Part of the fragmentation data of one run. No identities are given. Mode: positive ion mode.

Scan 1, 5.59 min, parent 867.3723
453.1662 = 100, 454.1674 = 37, 455.1640 = 13, 456.1660 = 3

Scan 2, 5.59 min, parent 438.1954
105.0647 = 12, 111.0502 = 11, 113.0259 = 16, 119.0899 = 8, 120.0899 = 10, 130.0901 = 9, 133.0634 = 10, 136.0818 = 10, 142.0851 = 8, 148.0439 = 10, 164.9166 = 10, 184.9718 = 12, 236.9395 = 11, 241.0821 = 9, 243.1235 = 12, 253.1904 = 9, 262.8166 = 10, 266.9155 = 7, 286.9554 = 10, 299.0510 = 9, 303.1213 = 36, 303.1591 = 12, 304.1242 = 14, 304.9858 = 8, 306.0490 = 8, 317.1544 = 9, 322.2047 = 8, 323.2225 = 9, 324.2883 = 8, 367.1683 = 8, 383.2819 = 8, 389.3455 = 9, 399.2091 = 9, 426.3039 = 12, 434.6680 = 9, 438.1939 = 100

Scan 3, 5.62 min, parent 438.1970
107.9615 = 22, 119.0771 = 18, 136.9251 = 21, 157.0959 = 22, 164.9156 = 20, 169.0447 = 21, 177.0484 = 16, 184.0649 = 20, 185.0127 = 16, 188.9622 = 22, 214.0408 = 18, 217.0722 = 18, 219.0927 = 20, 220.9916 = 18, 224.1321 = 18, 226.0049 = 27, 230.0331 = 27, 244.2752 = 29, 259.0987 = 17, 264.2726 = 24, 272.9086 = 15, 274.1447 = 18, 276.2123 = 19, 280.9634 = 13, 297.1433 = 15, 303.1247 = 21, 303.8281 = 17, 310.2614 = 14, 313.2025 = 15, 318.1718 = 17, 339.9485 = 20, 369.1944 = 13, 380.9977 = 20, 399.4323 = 25, 431.1698 = 19, 438.1991 = 100

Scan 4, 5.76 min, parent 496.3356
97.0647 = 9, 124.9297 = 8, 124.9991 = 31, 130.0853 = 11, 133.9588 = 10, 140.1391 = 7, 155.1752 = 8, 161.0110 = 7, 164.9188 = 21, 184.0732 = 100, 185.0731 = 8, 186.0706 = 9, 191.0328 = 7, 226.0637 = 9, 244.0629 = 8, 252.9273 = 8, 259.1455 = 7, 281.0755 = 8, 293.2146 = 7, 309.0742 = 10, 309.2769 = 7, 320.9100 = 8, 349.1937 = 8, 351.1428 = 8, 359.2573 = 8, 367.2169 = 7, 386.3264 = 9, 394.3221 = 7, 401.2283 = 10, 405.1639 = 10, 437.1829 = 17, 441.0643 = 9, 453.2117 = 7, 455.1859 = 8, 458.2020 = 8, 494.5602 = 27

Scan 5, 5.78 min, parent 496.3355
124.9963 = 23, 128.0663 = 12, 133.0882 = 11, 153.0235 = 11, 154.1024 = 10, 156.0331 = 11, 164.0061 = 9, 177.0396 = 9, 184.0721 = 100, 185.0707 = 22, 185.1119 = 11, 186.0678 = 10, 186.1085 = 16, 201.1615 = 11, 227.0330 = 9, 236.7951 = 11, 239.0364 = 11, 247.0688 = 10, 249.0318 = 10, 250.1843 = 11, 270.2408 = 10, 286.9411 = 10, 287.0556 = 9, 293.0579 = 9, 339.0641 = 10, 355.1734 = 11, 368.1239 = 9, 372.1911 = 16, 391.2805 = 9, 408.2344 = 9, 415.2892 = 10, 425.8186 = 12, 437.1931 = 12, 438.1851 = 12, 439.1890 = 9, 475.2153 = 12

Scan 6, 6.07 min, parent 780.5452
133.0609 = 12, 146.9740 = 14, 147.1115 = 14, 184.0737 = 100, 185.1473 = 11, 245.0672 = 11, 273.2920 = 10, 285.1126 = 11, 292.0756 = 11, 313.2647 = 14, 316.3080 = 11, 321.2344 = 18, 335.1703 = 11, 339.2843 = 10, 344.2083 = 11, 357.3575 = 12, 367.2248 = 12, 400.7430 = 12, 407.1833 = 10, 436.1772 = 10, 437.1865 = 16, 502.3464 = 14, 518.3168 = 12, 519.3332 = 12, 598.4892 = 18, 599.5191 = 14, 600.5270 = 11, 604.5922 = 16, 611.0508 = 16, 639.5711 = 10, 667.2058 = 11, 679.1660 = 13, 685.1105 = 10, 721.4890 = 18, 722.5125 = 12, 723.4935 = 15

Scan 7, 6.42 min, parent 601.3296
98.9835 = 5, 109.0264 = 5, 109.1002 = 5, 127.0432 = 5, 133.0860 = 6, 140.0685 = 6, 151.1531 = 6, 155.0056 = 17, 177.1119 = 9, 179.1745 = 6, 243.0249 = 5, 261.0318 = 9, 263.2480 = 6, 265.2482 = 5, 267.2699 = 7, 274.2126 = 6, 281.2387 = 5, 294.2059 = 5, 301.1486 = 5, 302.8400 = 6, 303.0787 = 5, 317.0672 = 7, 321.2448 = 5, 322.3395 = 5, 335.0644 = 6, 335.2339 = 5, 340.2842 = 5, 341.3030 = 100, 342.3056 = 15, 343.3130 = 11, 429.3264 = 5, 461.2509 = 10, 472.2431 = 5, 485.2606 = 7, 504.4242 = 5, 513.4603 = 5

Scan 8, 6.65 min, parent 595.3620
77.9047 = 18, 102.0688 = 17, 123.1147 = 14, 133.0871 = 15, 147.1111 = 12, 149.0222 = 52, 155.0938 = 12, 159.0724 = 14, 167.0370 = 12, 184.0671 = 16, 248.1422 = 14, 259.2036 = 12, 265.3167 = 13, 269.7971 = 12, 280.1868 = 14, 290.9084 = 12, 294.9673 = 13, 296.1907 = 13, 301.1387 = 44, 302.1416 = 22, 313.2861 = 15, 315.2215 = 14, 317.1160 = 24, 317.2057 = 100, 317.6552 = 14, 318.1052 = 14, 318.2108 = 14, 319.1089 = 18, 319.1347 = 13, 319.2222 = 48, 320.3482 = 19, 321.2439 = 13, 342.3120 = 13, 465.6708 = 12, 478.5284 = 12, 541.1155 = 12

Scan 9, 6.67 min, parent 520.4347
95.0855 = 6, 104.1083 = 12, 124.9968 = 5, 133.0842 = 5, 158.9700 = 4, 163.0155 = 6, 167.1144 = 4, 179.0110 = 5, 184.0715 = 36, 185.0802 = 4, 207.1407 = 5, 225.1866 = 4, 235.0618 = 4, 240.1974 = 5, 242.2834 = 100, 243.2859 = 23, 245.1333 = 5, 247.2104 = 4, 258.1362 = 6, 264.1948 = 4, 265.2362 = 5, 278.2542 = 5, 279.1423 = 4, 281.1531 = 5, 292.9876 = 4, 298.0827 = 4, 314.7838 = 7, 339.2949 = 5, 341.3107 = 5, 343.0191 = 5, 356.2357 = 5, 364.3289 = 4, 458.3058 = 4, 477.2170 = 5, 506.4505 = 4, 518.2715 = 5

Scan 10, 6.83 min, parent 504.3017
102.0202 = 16, 111.0498 = 16, 112.0870 = 18, 120.9645 = 31, 121.0606 = 13, 122.0271 = 14, 133.0926 = 19, 134.0944 = 16, 146.0007 = 18, 149.0957 = 14, 162.0921 = 15, 166.0974 = 18, 176.9997 = 13, 178.0008 = 18, 184.0720 = 13, 194.9986 = 24, 220.0988 = 15, 253.1767 = 13, 274.0543 = 15, 291.2432 = 14, 306.9909 = 15, 326.2839 = 14, 337.2324 = 17, 340.3644 = 15, 341.1863 = 15, 341.3036 = 51, 353.6648 = 18, 381.2874 = 19, 408.3344 = 14, 410.3130 = 17, 437.2395 = 13, 443.2482 = 20, 443.3752 = 15, 444.2379 = 14, 461.2588 = 100, 462.2633 = 20

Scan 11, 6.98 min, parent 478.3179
97.1021 = 13, 113.0575 = 8, 114.0319 = 8, 130.0878 = 11, 141.0680 = 9, 150.0240 = 12, 155.0914 = 13, 161.0365 = 13, 167.0755 = 10, 167.1141 = 12, 177.1538 = 8, 179.0718 = 10, 179.1037 = 13, 182.1117 = 11, 184.0914 = 10, 207.1146 = 10, 232.1599 = 9, 236.9302 = 9, 239.1353 = 8, 243.1171 = 11, 247.2037 = 10, 266.0295 = 9, 266.0554 = 14, 274.1572 = 9, 293.0960 = 10, 295.1073 = 9, 300.2793 = 10, 333.2446 = 12, 337.1934 = 9, 339.2406 = 8, 355.2416 = 9, 363.2856 = 9, 379.2411 = 10, 429.3710 = 9, 430.3560 = 9, 478.3198 = 100

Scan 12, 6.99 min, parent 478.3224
54.9008 = 14, 129.1372 = 9, 131.0303 = 8, 149.0710 = 12, 149.1365 = 12, 150.0677 = 12, 152.1201 = 10, 166.1056 = 10, 180.9920 = 10, 184.0830 = 8, 200.0581 = 10, 206.1173 = 9, 236.1016 = 12, 243.1603 = 8, 256.2611 = 10, 259.1746 = 10, 262.9162 = 7, 271.0719 = 7, 305.1347 = 10, 310.9540 = 14, 321.2416 = 9, 337.7957 = 12, 345.1458 = 8, 367.2363 = 12, 374.3520 = 14, 380.2441 = 8, 393.1589 = 7, 408.0704 = 8, 433.2678 = 12, 449.2978 = 9, 452.9456 = 7, 463.8235 = 12, 475.3496 = 10, 475.4370 = 11, 476.3867 = 10, 478.3219 = 100

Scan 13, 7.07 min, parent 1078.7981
140.0641 = 9, 184.0807 = 12, 219.0834 = 10, 245.0707 = 9, 274.1607 = 10, 337.2666 = 8, 369.3808 = 8, 391.3013 = 10, 448.7382 = 9, 496.7713 = 7, 518.3106 = 10, 543.1663 = 11, 677.1224 = 9, 721.4616 = 8, 722.5082 = 8, 742.5809 = 9, 756.5292 = 7, 756.6495 = 8, 768.5724 = 7, 776.6282 = 7, 776.8830 = 9, 780.5582 = 100, 780.7060 = 7, 781.5555 = 43, 782.5581 = 40, 783.5604 = 17, 784.5867 = 8, 786.5980 = 8, 802.3533 = 8, 805.5659 = 11, 806.6044 = 18, 808.5709 = 8, 839.5309 = 8, 887.5541 = 9, 905.4808 = 12, 927.2029 = 7

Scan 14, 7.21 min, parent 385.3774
95.0868 = 25, 102.0944 = 12, 107.0909 = 13, 119.0893 = 9, 125.0626 = 15, 141.0508 = 9, 144.1293 = 10, 147.0820 = 11, 165.1762 = 17, 167.1363 = 11, 169.1313 = 12, 179.1401 = 12, 187.1505 = 9, 199.0884 = 11, 208.0243 = 12, 234.0312 = 11, 267.2648 = 14, 277.2584 = 10, 290.9985 = 10, 296.2953 = 11, 297.2739 = 51, 298.2751 = 11, 299.2831 = 13, 303.2785 = 11, 311.2823 = 11, 313.2120 = 11, 321.9960 = 13, 324.3215 = 100, 325.3227 = 42, 325.3864 = 14, 326.3109 = 12, 327.2213 = 10, 329.2380 = 12, 331.2139 = 15, 337.2282 = 10, 338.3425 = 10

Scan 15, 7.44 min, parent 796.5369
119.0879 = 13, 132.9489 = 14, 160.0695 = 14, 162.1081 = 11, 162.9538 = 32, 184.0188 = 16, 184.0715 = 100, 184.1060 = 14, 192.0320 = 14, 204.0845 = 11, 224.0128 = 11, 270.3097 = 15, 320.2384 = 12, 323.1870 = 13, 334.2910 = 16, 351.2594 = 12, 367.1495 = 10, 459.2508 = 10, 494.5678 = 10, 510.3677 = 13, 515.2337 = 11, 535.4345 = 14, 537.5203 = 22, 539.3284 = 10, 611.4669 = 11, 650.3202 = 10, 652.6033 = 11, 653.5422 = 11, 657.5690 = 10, 682.4560 = 11, 696.4755 = 10, 737.4612 = 32, 737.5542 = 12, 739.4521 = 20, 750.4295 = 12, 781.5336 = 10

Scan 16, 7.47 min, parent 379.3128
105.0632 = 8, 121.0684 = 13, 123.1176 = 6, 136.1822 = 10, 159.1185 = 8, 166.0759 = 8, 179.1712 = 11, 182.0871 = 7, 184.0708 = 26, 190.0491 = 7, 193.0727 = 10, 195.0943 = 6, 195.2165 = 14, 196.0923 = 7, 209.1059 = 8, 220.1067 = 6, 221.1578 = 5, 231.2292 = 11, 232.0007 = 7, 232.0703 = 9, 246.1062 = 8, 255.1280 = 6, 264.2733 = 8, 297.1271 = 5, 311.1979 = 6, 320.2860 = 9, 321.1439 = 7, 337.1917 = 5, 337.9111 = 8, 339.2096 = 9, 358.0930 = 8, 377.1943 = 4, 377.3410 = 9, 377.3990 = 5, 379.3107 = 100

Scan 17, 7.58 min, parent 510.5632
97.0669 = 15, 133.0863 = 15, 147.0708 = 16, 148.0947 = 12, 170.1861 = 13, 184.0780 = 14, 189.1614 = 14, 195.1267 = 17, 216.9965 = 16, 229.1953 = 17, 235.1391 = 13, 252.2645 = 18, 254.2853 = 13, 254.2937 = 23, 256.2608 = 13, 258.2758 = 14, 270.2812 = 19, 283.3134 = 15, 284.3234 = 14, 286.3043 = 19, 291.2138 = 13, 299.3604 = 20, 337.2020 = 16, 369.3264 = 16, 389.2200 = 15, 391.2502 = 13, 394.4454 = 18, 414.2459 = 12, 450.3355 = 14, 451.3274 = 19, 452.3375 = 27, 454.2078 = 16, 458.3265 = 12, 473.2125 = 17, 492.5699 = 14, 510.5601 = 100

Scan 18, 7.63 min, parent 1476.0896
125.0010 = 14, 284.1336 = 9, 353.2698 = 9, 512.2098 = 18, 513.2253 = 9, 528.1863 = 9, 528.2960 = 11, 653.6285 = 10, 704.3708 = 12, 732.5770 = 10, 733.5619 = 9, 734.5851 = 11, 735.5499 = 11, 754.9767 = 8, 755.0641 = 11, 758.5705 = 100, 758.7720 = 10, 758.8760 = 9, 759.5652 = 57, 759.6976 = 11, 760.5718 = 29, 760.6662 = 15, 761.5750 = 8, 761.8633 = 8, 762.6004 = 11, 764.7026 = 9, 770.5570 = 9, 780.5844 = 11, 781.5101 = 9, 782.6942 = 9, 783.5829 = 11, 842.6261 = 10, 854.6592 = 13, 1260.7151 = 12, 1289.7688 = 13, 1426.7189 = 9

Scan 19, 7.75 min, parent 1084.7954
169.0630 = 8, 184.0867 = 11, 446.4014 = 8, 447.3595 = 8, 448.3270 = 7, 531.2812 = 10, 552.3931 = 8, 575.3948 = 8, 593.5599 = 8, 637.2839 = 8, 697.5529 = 9, 723.5047 = 10, 725.5219 = 9, 744.5781 = 8, 754.5295 = 9, 757.5309 = 9, 758.5798 = 11, 759.5847 = 8, 760.5620 = 8, 760.6065 = 10, 768.7016 = 7, 780.5540 = 100, 780.6820 = 8, 781.5586 = 65, 782.4081 = 8, 782.5674 = 58, 782.6702 = 8, 783.5592 = 18, 784.7897 = 13, 785.4023 = 8, 785.5193 = 8, 785.5959 = 8, 809.5566 = 10, 810.6033 = 8, 844.6212 = 10, 892.5146 = 8

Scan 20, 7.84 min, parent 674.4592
106.0689 = 16, 143.1145 = 18, 149.0557 = 18, 155.1772 = 12, 184.0730 = 31, 263.1600 = 13, 264.2501 = 12, 267.1194 = 82, 268.1285 = 20, 281.1278 = 12, 284.3198 = 12, 323.1833 = 100, 324.1890 = 29, 325.2859 = 13, 336.1230 = 13, 347.2821 = 14, 379.2517 = 32, 390.1360 = 13, 415.1744 = 50, 416.1805 = 15, 433.1866 = 70, 433.2659 = 14, 434.1827 = 56, 470.8905 = 15, 471.2365 = 42, 472.2451 = 17, 489.2447 = 42, 489.9909 = 13, 527.3041 = 30, 528.2932 = 27, 529.2944 = 13, 536.4454 = 13, 581.2355 = 14, 637.2961 = 16, 637.3785 = 14, 672.4791 = 17

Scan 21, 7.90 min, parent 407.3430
101.0556 = 11, 132.0844 = 11, 134.0219 = 11, 137.1349 = 10, 149.0985 = 8, 149.1155 = 9, 149.1349 = 9, 171.0905 = 10, 176.1085 = 13, 181.1241 = 12, 183.0474 = 10, 184.0721 = 36, 193.0478 = 12, 209.1345 = 10, 222.1165 = 10, 223.1992 = 8, 251.1839 = 11, 264.2739 = 9, 265.2986 = 12, 278.1888 = 10, 283.3348 = 12, 291.2592 = 9, 321.2435 = 9, 333.3152 = 8, 342.1997 = 15, 344.1035 = 15, 353.1671 = 8, 353.1932 = 9, 361.3351 = 9, 374.2542 = 13, 394.3209 = 10, 398.4090 = 9, 405.2987 = 18, 405.3340 = 8, 405.4028 = 9, 407.3429 = 100

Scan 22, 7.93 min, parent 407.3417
91.0550 = 6, 105.0674 = 6, 111.1134 = 7, 124.9970 = 4, 125.0570 = 6, 135.1146 = 6, 143.0040 = 6, 146.0989 = 3, 149.0255 = 6, 150.1194 = 7, 153.0710 = 4, 163.1579 = 6, 166.0602 = 8, 179.1735 = 5, 182.0793 = 5, 183.7955 = 4, 184.0713 = 17, 186.0796 = 5, 196.0947 = 4, 251.0382 = 5, 264.2704 = 21, 265.2667 = 9, 268.2136 = 6, 277.1913 = 6, 290.2554 = 5, 291.9478 = 7, 292.1176 = 6, 333.3146 = 6, 334.2480 = 5, 338.2503 = 6, 338.3417 = 6, 349.2697 = 4, 387.7636 = 5, 392.3923 = 3, 405.2780 = 5, 407.3422 = 100

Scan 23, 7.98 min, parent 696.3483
184.0725 = 31, 236.7543 = 9, 239.0446 = 8, 269.2898 = 13, 298.3518 = 11, 335.1472 = 9, 337.0240 = 11, 341.3109 = 10, 387.1348 = 8, 393.1008 = 14, 525.1750 = 21, 526.1564 = 12, 551.5313 = 9, 551.6152 = 8, 552.5070 = 12, 581.2430 = 87, 581.3193 = 18, 582.2480 = 42, 582.3550 = 9, 582.3885 = 13, 584.2466 = 9, 585.3618 = 10, 598.4775 = 11, 610.4117 = 10, 625.5375 = 8, 636.6082 = 8, 637.3114 = 100, 638.3124 = 41, 638.4144 = 9, 638.5256 = 8, 644.4362 = 11, 659.2911 = 87, 659.4171 = 19, 660.2863 = 13, 677.3462 = 14, 694.5654 = 9

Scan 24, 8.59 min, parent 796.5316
124.9964 = 6, 125.0698 = 7, 134.0740 = 7, 140.0639 = 6, 144.1156 = 6, 146.9813 = 16, 155.0045 = 7, 162.9555 = 6, 175.1275 = 7, 178.7791 = 12, 183.9914 = 6, 184.0720 = 100, 185.0768 = 6, 219.1855 = 7, 239.1473 = 7, 247.2503 = 6, 264.2769 = 12, 269.1866 = 7, 313.2526 = 8, 321.1560 = 6, 337.2332 = 6, 434.2364 = 6, 458.0534 = 7, 494.5581 = 7, 496.5224 = 6, 597.4593 = 10, 653.5452 = 7, 654.5311 = 8, 659.5706 = 7, 723.4844 = 7, 735.4521 = 7, 737.4517 = 7, 738.4416 = 6, 738.4821 = 8, 758.5833 = 6, 781.5287 = 6

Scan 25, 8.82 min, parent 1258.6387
416.2175 = 9, 565.2705 = 10, 603.5259 = 9, 613.3126 = 14, 616.5807 = 13, 620.7091 = 11, 621.3044 = 100, 621.4705 = 14, 622.3170 = 42, 622.4487 = 13, 623.3137 = 10, 624.3279 = 10, 626.6812 = 11, 636.4173 = 12, 638.3242 = 27, 639.3419 = 10, 639.4671 = 10, 643.2874 = 43, 746.5657 = 11, 758.5847 = 10, 758.6282 = 10, 759.5654 = 10, 760.5572 = 20, 760.6080 = 43, 761.5468 = 10, 762.5877 = 11, 764.5822 = 11, 780.5515 = 12, 797.6620 = 11, 806.5556 = 12, 811.5892 = 10, 873.4017 = 10, 902.6275 = 10, 1084.2632 = 12, 1243.6552 = 13, 1253.5872 = 10

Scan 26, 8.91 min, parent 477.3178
107.0463 = 24, 114.0638 = 27, 125.0590 = 25, 135.0464 = 57, 140.0642 = 25, 148.1117 = 29, 153.0516 = 85, 155.0075 = 30, 155.0594 = 31, 170.9599 = 23, 171.0607 = 100, 172.0741 = 40, 184.0721 = 31, 194.9963 = 23, 213.8195 = 29, 255.1427 = 25, 256.2543 = 20, 270.3104 = 24, 284.2915 = 25, 284.3552 = 21, 307.1561 = 22, 307.2084 = 35, 324.2027 = 25, 325.3132 = 27, 362.1927 = 46, 363.1762 = 26, 363.2027 = 23, 365.1907 = 31, 366.1808 = 33, 409.0677 = 21, 413.0051 = 28, 418.2409 = 23, 420.3494 = 22, 430.1256 = 27, 474.3334 = 28, 477.3163 = 51

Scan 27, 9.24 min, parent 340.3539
100.0283 = 7, 107.0869 = 10, 109.0998 = 12, 125.0806 = 13, 130.1258 = 13, 134.9477 = 7, 156.1422 = 11, 159.0794 = 7, 170.1594 = 10, 186.1814 = 10, 191.1698 = 5, 220.2049 = 8, 243.1007 = 11, 244.1712 = 5, 245.1101 = 14, 264.2637 = 9, 266.3106 = 11, 268.2997 = 9, 270.9532 = 7, 282.2960 = 10, 284.2918 = 22, 285.2880 = 6, 286.2945 = 9, 296.1383 = 9, 299.3076 = 9, 321.2656 = 6, 340.3541 = 100

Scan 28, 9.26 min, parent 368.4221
95.0831 = 22, 99.0427 = 12, 113.1058 = 11, 125.0029 = 11, 126.0050 = 7, 133.1064 = 15, 135.1184 = 10, 137.1500 = 11, 149.1507 = 13, 155.8468 = 7, 161.9631 = 8, 168.1353 = 13, 181.1868 = 12, 184.0741 = 19, 198.2146 = 9, 217.1362 = 12, 224.1070 = 5, 230.1373 = 8, 264.2904 = 11, 265.2446 = 7, 265.2705 = 14, 266.2783 = 13, 270.1327 = 14, 280.3024 = 10, 296.3242 = 10, 311.2829 = 9, 324.3286 = 27, 326.3235 = 8, 327.2362 = 8, 366.2076 = 5, 366.3030 = 7, 366.3903 = 5, 368.4198 = 100

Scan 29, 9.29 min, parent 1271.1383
184.0711 = 31, 346.0729 = 9, 410.3297 = 9, 412.4182 = 10, 417.7644 = 12, 419.2890 = 11, 535.1154 = 9, 703.5672 = 14, 728.5781 = 10, 731.5161 = 10, 734.5736 = 21, 734.6430 = 11, 752.8139 = 11, 758.5793 = 29, 759.5713 = 36, 760.5876 = 100, 760.6633 = 15, 761.5848 = 63, 761.6745 = 10, 762.1253 = 11, 762.5882 = 26, 763.6080 = 12, 764.5033 = 9, 766.4227 = 11, 767.7550 = 10, 777.7455 = 10, 786.5845 = 25, 787.5864 = 10, 788.6030 = 24, 789.6234 = 13, 795.9899 = 13, 799.1505 = 11, 809.5462 = 12, 811.6063 = 12, 1235.3552 = 10, 1240.5237 = 15

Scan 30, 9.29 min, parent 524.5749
97.0980 = 8, 100.0762 = 9, 137.0571 = 9, 155.0069 = 9, 184.0748 = 11, 215.1347 = 12, 225.0724 = 10, 231.0764 = 10, 254.2838 = 11, 257.1621 = 14, 266.2851 = 11, 270.3181 = 16, 272.2932 = 11, 282.3126 = 10, 284.2872 = 11, 286.3051 = 9, 298.2910 = 9, 307.3014 = 10, 310.3370 = 9, 375.2020 = 11, 452.4883 = 12, 464.5111 = 21, 464.5553 = 12, 465.5311 = 10, 469.5126 = 10, 480.5132 = 16, 481.5135 = 17, 483.5432 = 11, 485.3525 = 10, 492.5523 = 9, 506.5333 = 9, 506.5646 = 9, 507.5497 = 13, 508.5743 = 9, 522.5794 = 21, 524.5753 = 100

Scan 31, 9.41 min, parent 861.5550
184.0719 = 100, 185.0765 = 16, 186.0880 = 11, 202.1197 = 10, 235.0898 = 11, 264.2705 = 19, 278.2549 = 11, 283.0125 = 20, 303.1533 = 11, 312.7108 = 14, 341.2965 = 10, 354.3753 = 10, 365.1841 = 16, 381.3477 = 13, 480.5214 = 18, 494.5594 = 15, 495.5638 = 23, 510.5621 = 24, 511.5566 = 14, 519.5171 = 12, 520.5077 = 14, 521.5220 = 13, 522.5844 = 11, 527.3127 = 21, 583.2465 = 11, 603.5667 = 14, 605.5590 = 21, 619.3173 = 11, 676.6388 = 10, 696.6349 = 11, 725.5569 = 11, 764.6566 = 15, 806.6074 = 12, 807.5336 = 11, 844.6253 = 19, 858.6193 = 13

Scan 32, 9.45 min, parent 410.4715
121.1030 = 3, 125.0992 = 3, 126.1240 = 3, 133.0751 = 4, 158.1914 = 4, 163.1451 = 3, 175.1781 = 3, 184.0749 = 8, 186.2205 = 8, 188.2306 = 3, 200.8271 = 3, 203.1890 = 4, 214.2459 = 14, 237.2155 = 3, 240.2614 = 4, 242.2818 = 5, 249.2243 = 3, 250.1541 = 4, 270.3193 = 4, 271.3190 = 3, 277.1580 = 2, 278.9014 = 3, 287.1378 = 3, 296.3181 = 3, 312.6645 = 3, 317.3320 = 3, 323.1660 = 3, 324.0456 = 2, 335.2042 = 3, 348.1893 = 3, 351.1444 = 3, 375.7392 = 3, 380.4160 = 3, 408.2719 = 3, 408.8351 = 7, 410.4707 = 100

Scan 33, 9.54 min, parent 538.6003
105.0728 = 2, 119.0879 = 2, 124.1205 = 2, 128.1411 = 2, 139.0430 = 2, 149.0279 = 2, 170.1893 = 2, 174.1475 = 2, 198.2164 = 2, 210.2401 = 2, 238.2585 = 2, 246.1502 = 2, 256.2715 = 5, 269.3162 = 2, 270.3235 = 2, 282.3192 = 19, 283.3203 = 2, 284.2997 = 3, 285.2852 = 2, 286.3128 = 11, 341.2419 = 2, 365.2504 = 2, 373.1837 = 2, 391.2183 = 2, 465.0153 = 2, 507.2786 = 2, 516.6926 = 2, 517.5424 = 2, 519.3076 = 2, 520.5178 = 2, 520.5894 = 5, 521.5950 = 4, 522.5972 = 2, 527.9821 = 2, 536.5839 = 38, 538.6028 = 100

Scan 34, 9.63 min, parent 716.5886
120.9693 = 7, 121.1114 = 8, 149.1386 = 8, 155.0945 = 7, 184.0754 = 82, 185.1217 = 7, 211.2081 = 11, 222.2320 = 7, 248.2521 = 12, 252.2741 = 24, 253.2824 = 11, 264.2767 = 81, 265.2784 = 24, 266.2857 = 10, 272.2648 = 27, 273.2594 = 8, 282.2849 = 12, 338.2979 = 9, 361.2799 = 7, 490.5174 = 8, 495.5802 = 7, 506.5072 = 8, 506.5209 = 13, 507.5005 = 11, 510.5860 = 7, 518.5134 = 100, 519.5176 = 28, 520.5242 = 26, 536.5197 = 46, 537.5193 = 26, 575.5234 = 62, 576.3580 = 8, 576.5229 = 25, 577.5384 = 20, 578.5471 = 12, 698.5799 = 9

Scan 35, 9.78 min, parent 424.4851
95.0829 = 14, 97.1035 = 7, 98.0696 = 7, 123.1140 = 8, 131.0865 = 7, 135.1134 = 10, 155.1375 = 9, 167.0669 = 7, 178.1357 = 11, 198.2254 = 9, 199.2117 = 8, 200.2354 = 11, 202.2194 = 7, 214.2426 = 8, 226.1077 = 11, 226.2511 = 7, 228.2769 = 13, 243.1375 = 7, 254.2749 = 8, 265.2698 = 9, 267.2549 = 9, 269.2931 = 11, 291.2663 = 7, 296.3293 = 9, 313.3301 = 8, 324.2577 = 7, 365.0247 = 8, 370.3839 = 7, 391.3736 = 10, 393.3896 = 10, 400.3195 = 7, 406.3395 = 10, 422.2927 = 16, 422.3254 = 7, 422.3757 = 10, 424.4841 = 100

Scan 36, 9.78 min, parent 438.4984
109.0975 = 9, 123.1140 = 9, 125.0759 = 7, 133.0602 = 12, 133.0832 = 11, 149.0921 = 7, 151.1134 = 13, 154.1019 = 9, 165.1148 = 9, 165.1506 = 8, 184.2010 = 7, 195.7896 = 11, 199.2201 = 8, 214.2586 = 10, 237.1370 = 8, 242.2765 = 7, 254.1354 = 7, 268.1526 = 9, 271.3095 = 8, 287.2668 = 7, 298.1560 = 7, 305.0877 = 7, 308.2384 = 7, 319.1379 = 7, 324.2791 = 7, 326.8508 = 6, 327.2247 = 8, 348.3274 = 6, 367.3031 = 9, 418.4047 = 7, 430.7330 = 7, 435.3577 = 6, 436.2208 = 7, 436.4367 = 6, 436.4860 = 24, 438.5003 = 100

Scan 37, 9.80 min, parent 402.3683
103.0706 = 3, 104.0395 = 5, 105.0716 = 7, 107.0783 = 4, 109.0994 = 4, 117.0570 = 8, 119.0815 = 5, 121.0952 = 4, 131.8247 = 5, 132.0787 = 15, 133.0884 = 9, 135.0762 = 4, 135.0924 = 5, 148.1008 = 3, 150.0897 = 100, 151.0912 = 13, 152.0554 = 5, 161.1262 = 5, 172.1282 = 4, 201.1238 = 4, 202.0778 = 4, 225.8204 = 4, 243.0937 = 3, 254.1319 = 4, 268.0610 = 4, 269.1361 = 5, 277.1718 = 5, 298.3134 = 4, 300.2599 = 4, 312.2714 = 4, 333.3184 = 6, 340.9538 = 4, 345.2100 = 4, 370.3336 = 4, 387.1569 = 4, 402.3670 = 42

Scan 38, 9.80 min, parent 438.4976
85.0617 = 4, 95.0827 = 6, 97.1131 = 6, 111.1185 = 5, 115.0735 = 4, 151.1376 = 5, 176.0641 = 6, 186.2215 = 5, 206.1673 = 4, 214.2445 = 3, 215.1860 = 6, 216.2254 = 5, 222.0842 = 4, 227.1966 = 6, 235.1846 = 5, 240.2794 = 5, 241.2593 = 7, 242.2700 = 5, 242.3009 = 7, 245.1310 = 5, 259.9191 = 5, 273.2936 = 5, 288.1966 = 4, 297.3152 = 5, 322.2593 = 4, 335.2191 = 7, 345.2581 = 4, 352.3525 = 5, 385.1218 = 6, 387.3525 = 5, 396.3673 = 5, 399.2218 = 5, 422.4718 = 4, 436.3798 = 10, 436.4842 = 4, 438.4998 = 100

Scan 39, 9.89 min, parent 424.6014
95.1133 = 58, 107.0817 = 59, 109.1239 = 80, 111.1057 = 57, 119.1203 = 74, 121.1315 = 51, 123.1418 = 70, 133.1364 = 64, 135.1165 = 77, 135.1604 = 71, 163.2020 = 84, 166.1384 = 52, 191.2311 = 76, 195.1855 = 58, 229.2669 = 57, 235.1623 = 65, 238.1872 = 59, 249.2072 = 58, 274.1566 = 55, 277.9917 = 72, 323.2000 = 86, 331.2484 = 90, 366.4157 = 70, 381.3961 = 43, 390.1977 = 42, 408.4878 = 65, 422.5023 = 100

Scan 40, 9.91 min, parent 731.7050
184.0984 = 100, 185.0993 = 4, 239.1275 = 3, 279.1213 = 9, 280.1282 = 6, 297.1356 = 15, 298.1391 = 3, 353.2083 = 7, 354.2140 = 5, 668.5714 = 3

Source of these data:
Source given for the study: Pseudomonas aeruginosa group
MS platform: maXis
This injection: material: sputum culture in artificial CF medium; setting: pH 5.5
Project: WinCF pH Experiments
